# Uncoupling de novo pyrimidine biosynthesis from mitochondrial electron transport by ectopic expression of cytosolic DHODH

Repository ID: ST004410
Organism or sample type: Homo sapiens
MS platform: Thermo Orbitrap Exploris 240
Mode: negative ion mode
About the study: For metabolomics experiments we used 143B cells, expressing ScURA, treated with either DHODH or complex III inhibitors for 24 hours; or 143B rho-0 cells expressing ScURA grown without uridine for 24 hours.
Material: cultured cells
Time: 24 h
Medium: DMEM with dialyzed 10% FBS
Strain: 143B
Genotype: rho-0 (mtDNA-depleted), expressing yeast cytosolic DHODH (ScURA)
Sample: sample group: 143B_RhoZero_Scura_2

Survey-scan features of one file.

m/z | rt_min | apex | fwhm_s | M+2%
311.169 | 0.49 | 1.4e5 | 7 | -
60.999 | 0.51 | 6.3e5 | 10 | -
255.237 | 0.51 | 2.7e5 | 6 | -
146.966 | 0.51 | 1.2e5 | 5 | -
60.986 | 0.52 | 5.3e5 | 8 | -
226.863 | 0.56 | 5.7e5 | 41 | -
285.271 | 0.56 | 1.1e5 | 11 | -
166.994 | 0.57 | 1.4e5 | 12 | -
237.134 | 0.59 | 2.0e5 | 13 | -
325.184 | 0.59 | 1.9e5 | 11 | -
143.071 | 0.60 | 2.0e5 | 9 | -
80.012 | 0.60 | 1.8e5 | 9 | -
154.087 | 0.62 | 1.6e5 | 10 | -
224.166 | 0.65 | 1.7e5 | 8 | -
178.903 | 0.67 | 2.3e5 | 31 | -
140.978 | 0.67 | 2.0e5 | 16 | -
213.150 | 0.70 | 1.8e5 | 7 | -
641.091 | 0.71 | 1.2e5 | 8 | -
116.929 | 0.73 | 2.5e5 | 9 | -
131.071 | 0.73 | 2.3e5 | 8 | -
68.996 | 0.73 | 1.9e5 | 21 | -
115.076 | 0.74 | 1.9e5 | 31 | -
204.913 | 0.74 | 1.7e5 | 13 | -
87.009 | 0.81 | 2.6e5 | 8 | -
311.169 | 0.81 | 1.9e5 | 7 | -
122.968 | 0.82 | 2.2e5 | 22 | -
71.014 | 0.89 | 1.6e5 | 17 | -
61.000 | 0.90 | 5.2e5 | 8 | -
290.029 | 0.90 | 1.9e5 | 25 | -
60.986 | 0.92 | 5.2e5 | 10 | -
60.982 | 0.92 | 2.9e5 | 17 | -
129.056 | 0.92 | 2.9e5 | 12 | -
185.155 | 0.92 | 1.6e5 | 6 | -
103.999 | 0.95 | 1.4e5 | 7 | -
115.004 | 0.97 | 2.0e5 | 18 | -
80.012 | 1.01 | 1.7e5 | 12 | -
817.502 | 1.04 | 2.7e5 | 9 | -
834.529 | 1.06 | 1.1e6 | 7 | -
836.544 | 1.06 | 1.0e6 | 7 | -
786.529 | 1.06 | 9.3e5 | 7 | 31
861.550 | 1.06 | 8.2e5 | 7 | -
760.513 | 1.06 | 7.6e5 | 7 | -
857.518 | 1.06 | 7.4e5 | 5 | -
833.518 | 1.06 | 6.6e5 | 5 | -
867.517 | 1.06 | 6.0e5 | 6 | -
549.416 | 1.06 | 5.9e5 | 9 | -
226.864 | 1.06 | 5.7e5 | 23 | -
788.544 | 1.06 | 5.3e5 | 12 | -
812.544 | 1.06 | 5.1e5 | 4 | -
465.304 | 1.06 | 4.4e5 | 7 | -
416.760 | 1.06 | 3.4e5 | 7 | -
719.487 | 1.06 | 2.8e5 | 4 | -
808.511 | 1.06 | 2.7e5 | 5 | -
387.155 | 1.07 | 1.1e6 | 7 | -
865.502 | 1.07 | 9.9e5 | 6 | -
746.513 | 1.07 | 8.0e5 | 12 | -
810.529 | 1.07 | 5.8e5 | 5 | -
773.533 | 1.07 | 4.9e5 | 8 | -
714.508 | 1.07 | 4.2e5 | 5 | -
673.481 | 1.07 | 3.2e5 | 5 | -
775.548 | 1.07 | 2.6e5 | 18 | -
793.503 | 1.07 | 2.4e5 | 7 | -
365.342 | 1.07 | 2.3e5 | 6 | -
199.000 | 1.07 | 2.1e5 | 9 | -
769.503 | 1.07 | 1.8e5 | 5 | -
819.519 | 1.09 | 9.4e5 | 7 | -
441.203 | 1.09 | 9.1e5 | 7 | -
402.231 | 1.09 | 5.3e5 | 12 | -
535.283 | 1.09 | 4.8e5 | 6 | -
832.571 | 1.09 | 4.4e5 | 11 | -
430.263 | 1.09 | 4.2e5 | 6 | -
738.509 | 1.09 | 4.1e5 | 18 | -
489.277 | 1.09 | 3.9e5 | 7 | -
284.260 | 1.09 | 3.6e5 | 15 | -
396.217 | 1.09 | 3.4e5 | 12 | -
765.509 | 1.09 | 3.3e5 | 10 | -
894.585 | 1.09 | 3.1e5 | 8 | -
795.519 | 1.09 | 2.4e5 | 5 | -
832.513 | 1.09 | 1.9e5 | 10 | -
311.296 | 1.09 | 1.5e5 | 7 | -
842.555 | 1.11 | 1.2e6 | 14 | -
844.571 | 1.11 | 1.0e6 | 22 | -
766.541 | 1.11 | 9.8e5 | 8 | -
806.592 | 1.11 | 8.9e5 | 16 | -
778.560 | 1.11 | 6.9e5 | 19 | -
742.539 | 1.11 | 6.3e5 | 18 | -
870.586 | 1.11 | 5.7e5 | 18 | -
867.558 | 1.11 | 5.1e5 | 4 | -
804.576 | 1.11 | 4.6e5 | 15 | -
790.540 | 1.11 | 4.1e5 | 18 | -
816.539 | 1.11 | 3.7e5 | 8 | -
859.533 | 1.11 | 3.4e5 | 14 | -
485.068 | 1.11 | 3.4e5 | 15 | -
531.405 | 1.11 | 3.0e5 | 6 | -
852.576 | 1.11 | 2.9e5 | 14 | -
645.450 | 1.11 | 2.5e5 | 12 | -
739.495 | 1.11 | 2.5e5 | 10 | -
840.539 | 1.11 | 2.5e5 | 19 | -
826.560 | 1.11 | 2.3e5 | 13 | -
671.466 | 1.11 | 2.1e5 | 5 | -
868.571 | 1.12 | 1.1e6 | 15 | -
61.000 | 1.12 | 7.5e5 | 8 | -
397.226 | 1.12 | 7.1e5 | 16 | -
790.521 | 1.12 | 6.5e5 | 15 | -
312.291 | 1.12 | 4.5e5 | 8 | -
441.252 | 1.12 | 4.5e5 | 14 | -
381.231 | 1.12 | 3.8e5 | 19 | -
789.548 | 1.12 | 2.8e5 | 7 | -
599.359 | 1.12 | 2.8e5 | 8 | -
892.571 | 1.12 | 2.5e5 | 9 | -
832.606 | 1.12 | 2.5e5 | 6 | -
671.416 | 1.12 | 2.0e5 | 5 | -
88.061 | 1.12 | 2.0e5 | 18 | -
534.489 | 1.12 | 1.8e5 | 4 | -
157.087 | 1.12 | 1.6e5 | 11 | -
806.556 | 1.14 | 7.8e5 | 14 | -
485.280 | 1.14 | 3.0e5 | 8 | -
716.523 | 1.14 | 2.7e5 | 7 | -
833.575 | 1.14 | 2.6e5 | 13 | -
774.539 | 1.14 | 2.4e5 | 9 | -
90.951 | 1.14 | 1.2e5 | 4 | -
763.561 | 1.15 | 8.2e5 | 21 | -
764.506 | 1.15 | 4.0e5 | 19 | -
854.591 | 1.15 | 3.8e5 | 15 | -
778.523 | 1.15 | 2.5e5 | 20 | -
319.231 | 1.17 | 1.2e6 | 15 | -
340.203 | 1.17 | 6.9e5 | 17 | -
337.205 | 1.17 | 6.8e5 | 14 | -
866.555 | 1.17 | 6.2e5 | 16 | -
738.491 | 1.17 | 4.8e5 | 9 | -
807.595 | 1.17 | 4.4e5 | 22 | -
750.544 | 1.17 | 3.6e5 | 17 | -
385.140 | 1.17 | 3.4e5 | 9 | -
779.563 | 1.17 | 3.3e5 | 16 | -
556.304 | 1.17 | 2.8e5 | 23 | -
91.175 | 1.17 | 2.4e5 | 22 | -
452.309 | 1.17 | 1.7e5 | 6 | -
874.617 | 1.18 | 2.6e5 | 6 | -
279.164 | 1.18 | 2.5e5 | 9 | -
735.529 | 1.18 | 2.5e5 | 6 | -
425.257 | 1.18 | 2.3e5 | 13 | -
267.152 | 1.18 | 2.2e5 | 7 | -
828.575 | 1.20 | 4.7e5 | 17 | -
255.224 | 1.20 | 4.4e5 | 21 | -
807.558 | 1.20 | 3.8e5 | 13 | -
307.211 | 1.20 | 2.8e5 | 11 | -
388.252 | 1.20 | 2.7e5 | 16 | -
187.098 | 1.20 | 2.7e5 | 17 | -
60.009 | 1.20 | 1.5e5 | 6 | -
98.967 | 1.20 | 1.2e5 | 7 | -
306.219 | 1.21 | 8.8e5 | 14 | -
231.175 | 1.21 | 3.9e5 | 18 | -
255.241 | 1.21 | 3.4e5 | 8 | -
762.508 | 1.21 | 3.2e5 | 17 | -
266.147 | 1.21 | 3.0e5 | 17 | -
251.148 | 1.21 | 2.9e5 | 9 | -
398.229 | 1.21 | 2.3e5 | 5 | -
740.523 | 1.21 | 2.1e5 | 20 | -
278.184 | 1.23 | 1.1e6 | 13 | -
307.195 | 1.23 | 3.5e5 | 7 | -
354.155 | 1.23 | 3.0e5 | 10 | -
856.606 | 1.23 | 1.9e5 | 16 | -
294.244 | 1.23 | 1.9e5 | 17 | -
353.200 | 1.25 | 1.2e6 | 16 | -
451.306 | 1.25 | 7.4e5 | 18 | -
279.233 | 1.25 | 7.3e5 | 16 | -
277.144 | 1.25 | 4.2e5 | 13 | -
79.957 | 1.25 | 3.4e5 | 13 | -
299.259 | 1.25 | 2.8e5 | 7 | -
242.221 | 1.25 | 2.1e5 | 9 | -
131.071 | 1.25 | 2.1e5 | 7 | -
849.603 | 1.25 | 1.7e5 | 15 | -
323.186 | 1.25 | 1.7e5 | 7 | -
248.080 | 1.26 | 1.2e6 | 10 | -
250.145 | 1.26 | 1.2e6 | 15 | -
253.217 | 1.26 | 8.8e5 | 19 | -
296.259 | 1.26 | 6.5e5 | 18 | -
251.096 | 1.26 | 5.7e5 | 8 | -
315.290 | 1.26 | 4.4e5 | 23 | -
313.165 | 1.26 | 4.0e5 | 19 | -
297.171 | 1.26 | 3.6e5 | 6 | -
235.121 | 1.26 | 3.1e5 | 35 | -
247.170 | 1.26 | 2.9e5 | 7 | -
63.808 | 1.26 | 2.6e5 | 9 | -
61.001 | 1.26 | 2.2e5 | 15 | -
269.249 | 1.28 | 7.9e5 | 17 | -
448.273 | 1.28 | 7.7e5 | 18 | -
228.205 | 1.28 | 6.8e5 | 8 | -
297.244 | 1.28 | 6.2e5 | 17 | -
221.155 | 1.28 | 4.1e5 | 10 | -
213.186 | 1.28 | 3.7e5 | 10 | -
584.320 | 1.28 | 3.6e5 | 20 | -
185.155 | 1.28 | 3.4e5 | 20 | -
554.289 | 1.28 | 3.3e5 | 21 | -
215.129 | 1.28 | 2.8e5 | 8 | -
323.150 | 1.28 | 2.1e5 | 16 | -
791.526 | 1.28 | 2.1e5 | 14 | -
200.088 | 1.28 | 2.1e5 | 6 | -
341.305 | 1.28 | 1.5e5 | 9 | -
239.129 | 1.29 | 8.4e5 | 7 | -
279.160 | 1.29 | 6.7e5 | 7 | -
60.999 | 1.29 | 6.3e5 | 7 | -
396.247 | 1.29 | 5.2e5 | 15 | -
223.633 | 1.29 | 4.9e5 | 10 | -
271.228 | 1.29 | 4.1e5 | 21 | -
506.289 | 1.29 | 3.5e5 | 16 | -
236.105 | 1.29 | 3.5e5 | 11 | -
307.155 | 1.29 | 3.4e5 | 13 | -
761.545 | 1.29 | 3.4e5 | 25 | -
321.211 | 1.29 | 3.2e5 | 16 | -
522.283 | 1.29 | 2.4e5 | 16 | -
222.625 | 1.29 | 2.2e5 | 9 | -
79.958 | 1.29 | 2.1e5 | 10 | -
279.188 | 1.29 | 1.8e5 | 12 | -
241.072 | 1.29 | 1.7e5 | 17 | -
528.273 | 1.31 | 1.0e6 | 20 | -
269.139 | 1.31 | 7.5e5 | 8 | -
209.085 | 1.31 | 6.1e5 | 8 | -
327.181 | 1.31 | 3.9e5 | 15 | -
388.155 | 1.31 | 3.6e5 | 10 | -
248.582 | 1.31 | 3.0e5 | 13 | -
249.153 | 1.31 | 2.9e5 | 11 | -
195.139 | 1.31 | 2.9e5 | 18 | -
238.072 | 1.31 | 2.8e5 | 12 | -
751.548 | 1.31 | 2.4e5 | 19 | -
568.362 | 1.31 | 2.4e5 | 12 | -
315.254 | 1.31 | 2.3e5 | 7 | -
313.238 | 1.31 | 2.0e5 | 7 | -
237.134 | 1.31 | 1.9e5 | 9 | -
220.147 | 1.31 | 1.9e5 | 18 | -
251.165 | 1.31 | 1.7e5 | 14 | -
241.217 | 1.32 | 9.0e5 | 14 | -
291.160 | 1.32 | 7.3e5 | 12 | -
253.145 | 1.32 | 4.9e5 | 9 | -
193.080 | 1.32 | 4.1e5 | 8 | -
478.293 | 1.32 | 3.4e5 | 18 | -
446.258 | 1.32 | 3.0e5 | 19 | -
244.138 | 1.32 | 2.3e5 | 7 | -
213.150 | 1.32 | 2.3e5 | 8 | -
464.314 | 1.32 | 1.7e5 | 6 | -
192.049 | 1.34 | 1.3e6 | 3 | -
311.186 | 1.34 | 9.4e5 | 11 | -
209.618 | 1.34 | 4.3e5 | 12 | -
275.165 | 1.34 | 4.2e5 | 14 | -
411.238 | 1.34 | 2.0e5 | 6 | -
449.277 | 1.34 | 2.0e5 | 9 | -
270.252 | 1.34 | 1.7e5 | 16 | -
171.139 | 1.36 | 1.0e6 | 10 | -
393.228 | 1.36 | 4.5e5 | 20 | -
385.172 | 1.36 | 3.8e5 | 9 | -
480.309 | 1.36 | 3.6e5 | 15 | -
311.150 | 1.36 | 2.9e5 | 13 | -
225.150 | 1.36 | 2.6e5 | 14 | -
209.155 | 1.36 | 2.6e5 | 16 | -
597.304 | 1.36 | 2.5e5 | 18 | -
409.223 | 1.36 | 2.0e5 | 8 | -
249.149 | 1.36 | 1.9e5 | 8 | -
205.160 | 1.37 | 9.9e5 | 19 | -
233.155 | 1.37 | 8.4e5 | 15 | -
582.341 | 1.37 | 7.2e5 | 18 | -
239.060 | 1.37 | 5.3e5 | 14 | -
158.127 | 1.37 | 4.6e5 | 7 | -
338.161 | 1.37 | 4.1e5 | 7 | -
599.320 | 1.37 | 3.9e5 | 22 | -
223.028 | 1.37 | 3.3e5 | 14 | -
199.134 | 1.37 | 3.2e5 | 8 | -
494.325 | 1.37 | 2.1e5 | 10 | -
281.176 | 1.37 | 1.9e5 | 8 | -
169.123 | 1.37 | 1.9e5 | 8 | -
619.289 | 1.37 | 1.7e5 | 7 | -
265.181 | 1.39 | 6.2e5 | 13 | -
557.329 | 1.39 | 4.2e5 | 12 | -
280.265 | 1.39 | 4.1e5 | 22 | -
529.276 | 1.39 | 2.8e5 | 19 | -
211.098 | 1.39 | 2.3e5 | 16 | -
735.530 | 1.39 | 2.1e5 | 7 | -
272.187 | 1.39 | 2.0e5 | 8 | -
833.574 | 1.39 | 1.7e5 | 6 | -
289.102 | 1.40 | 1.1e6 | 8 | -
371.156 | 1.40 | 6.1e5 | 8 | -
436.283 | 1.40 | 3.3e5 | 14 | -
165.041 | 1.42 | 1.2e6 | 9 | -
143.108 | 1.42 | 6.5e5 | 7 | -
186.073 | 1.42 | 5.7e5 | 9 | -
312.254 | 1.42 | 2.9e5 | 14 | -
224.056 | 1.42 | 2.9e5 | 8 | -
392.211 | 1.42 | 1.3e5 | 5 | -
221.118 | 1.43 | 3.9e5 | 8 | -
153.092 | 1.43 | 3.0e5 | 7 | -
795.557 | 1.43 | 2.4e5 | 9 | -
239.092 | 1.43 | 2.2e5 | 9 | -
253.039 | 1.43 | 2.2e5 | 6 | -
556.325 | 1.45 | 1.1e6 | 17 | -
299.198 | 1.45 | 3.6e5 | 6 | -
584.357 | 1.45 | 3.6e5 | 21 | -
389.127 | 1.45 | 3.3e5 | 6 | -
258.171 | 1.45 | 3.1e5 | 7 | -
212.075 | 1.45 | 2.9e5 | 12 | -
201.034 | 1.45 | 2.3e5 | 7 | -
189.113 | 1.45 | 1.7e5 | 5 | -
257.139 | 1.45 | 1.7e5 | 10 | -
237.113 | 1.46 | 3.7e5 | 5 | -
211.134 | 1.46 | 3.2e5 | 17 | -
209.013 | 1.46 | 2.3e5 | 5 | -
233.082 | 1.46 | 1.6e5 | 6 | -
357.140 | 1.48 | 8.4e5 | 6 | -
243.171 | 1.48 | 4.3e5 | 6 | -
129.056 | 1.48 | 2.8e5 | 10 | -
583.344 | 1.48 | 2.6e5 | 13 | -
194.082 | 1.48 | 2.1e5 | 9 | -
129.092 | 1.48 | 2.1e5 | 19 | -
68.996 | 1.48 | 1.8e5 | 10 | -
98.967 | 1.48 | 1.8e5 | 20 | -
223.098 | 1.48 | 1.4e5 | 6 | -
219.103 | 1.49 | 7.0e5 | 11 | -
179.065 | 1.49 | 5.8e5 | 6 | -
240.045 | 1.49 | 5.6e5 | 5 | -
542.346 | 1.49 | 3.3e5 | 12 | -
226.145 | 1.49 | 1.9e5 | 5 | -
383.207 | 1.51 | 4.2e5 | 6 | -
345.239 | 1.51 | 3.4e5 | 5 | -
173.118 | 1.51 | 2.5e5 | 14 | -
500.278 | 1.51 | 2.4e5 | 14 | -
227.092 | 1.51 | 2.4e5 | 6 | -
89.043 | 1.51 | 2.2e5 | 18 | -
225.113 | 1.51 | 2.1e5 | 6 | -
175.098 | 1.51 | 1.7e5 | 4 | -
673.481 | 1.51 | 1.4e5 | 10 | -
229.156 | 1.53 | 4.6e5 | 5 | -
183.103 | 1.53 | 4.1e5 | 6 | -
238.128 | 1.53 | 3.8e5 | 7 | -
105.038 | 1.53 | 3.1e5 | 7 | -
169.087 | 1.53 | 2.7e5 | 11 | -
201.113 | 1.53 | 2.0e5 | 12 | -
213.150 | 1.53 | 1.5e5 | 4 | -
214.145 | 1.54 | 7.9e5 | 3 | -
185.082 | 1.54 | 4.6e5 | 6 | -
157.087 | 1.54 | 3.8e5 | 9 | -
215.093 | 1.54 | 3.5e5 | 6 | -
197.082 | 1.54 | 3.3e5 | 7 | -
115.076 | 1.54 | 3.1e5 | 5 | -
187.098 | 1.54 | 3.1e5 | 7 | -
131.071 | 1.54 | 2.9e5 | 5 | -
199.098 | 1.54 | 2.0e5 | 11 | -
173.082 | 1.54 | 1.8e5 | 10 | -
61.006 | 1.54 | 1.7e5 | 14 | -
325.166 | 1.56 | 1.1e6 | 5 | -
115.040 | 1.56 | 6.5e5 | 20 | -
171.066 | 1.56 | 4.8e5 | 5 | -
187.061 | 1.56 | 3.8e5 | 4 | -
178.903 | 1.56 | 2.8e5 | 9 | -
116.929 | 1.56 | 1.9e5 | 7 | -
169.123 | 1.56 | 1.8e5 | 7 | -
87.045 | 1.59 | 3.5e5 | 18 | -
169.098 | 1.60 | 5.1e5 | 21 | -
305.172 | 1.60 | 2.5e5 | 6 | -
244.119 | 1.60 | 2.1e5 | 6 | -
96.970 | 1.62 | 5.8e5 | 24 | -
174.957 | 1.62 | 4.8e5 | 16 | -
281.099 | 1.63 | 5.3e5 | 8 | -
353.048 | 1.63 | 3.0e5 | 14 | -
102.056 | 1.63 | 2.6e5 | 15 | -
187.018 | 1.63 | 2.3e5 | 20 | -
158.082 | 1.63 | 2.2e5 | 6 | -
173.045 | 1.63 | 1.5e5 | 7 | -
240.085 | 1.65 | 3.9e5 | 6 | -
88.040 | 1.65 | 2.3e5 | 11 | -
143.108 | 1.66 | 1.3e5 | 6 | -
204.124 | 1.68 | 3.9e5 | 12 | -
121.029 | 1.68 | 2.5e5 | 15 | -
68.996 | 1.68 | 2.2e5 | 7 | -
100.986 | 1.68 | 2.1e5 | 58 | -
167.058 | 1.68 | 2.0e5 | 37 | -
170.997 | 1.70 | 2.2e5 | 20 | -
213.150 | 1.70 | 1.4e5 | 5 | -
91.022 | 1.71 | 8.4e5 | 67 | -
185.082 | 1.73 | 2.1e5 | 7 | -
281.161 | 1.73 | 2.0e5 | 22 | -
206.047 | 1.74 | 3.7e5 | 22 | -
767.526 | 1.76 | 1.3e5 | 8 | -
60.969 | 1.76 | 1.3e5 | 6 | -
190.072 | 1.77 | 3.0e5 | 9 | -
269.249 | 1.77 | 1.9e5 | 22 | -
114.020 | 1.79 | 2.0e5 | 13 | -
60.009 | 1.80 | 3.3e5 | 37 | -
84.009 | 1.80 | 2.7e5 | 15 | -
168.050 | 1.80 | 2.0e5 | 16 | -
74.025 | 1.80 | 1.9e5 | 4 | -
290.029 | 1.82 | 1.8e5 | 7 | -
60.999 | 1.85 | 5.4e5 | 5 | -
213.186 | 1.85 | 1.2e5 | 10 | -
116.929 | 1.87 | 2.8e5 | 10 | -
143.071 | 1.87 | 2.0e5 | 21 | -
199.134 | 1.88 | 1.7e5 | 7 | -
68.996 | 1.90 | 1.5e5 | 13 | -
178.903 | 1.90 | 1.4e5 | 11 | -
742.540 | 1.91 | 1.3e5 | 5 | -
122.968 | 1.95 | 1.7e5 | 9 | -
819.558 | 1.96 | 1.6e5 | 7 | -
74.025 | 1.96 | 1.3e5 | 8 | -
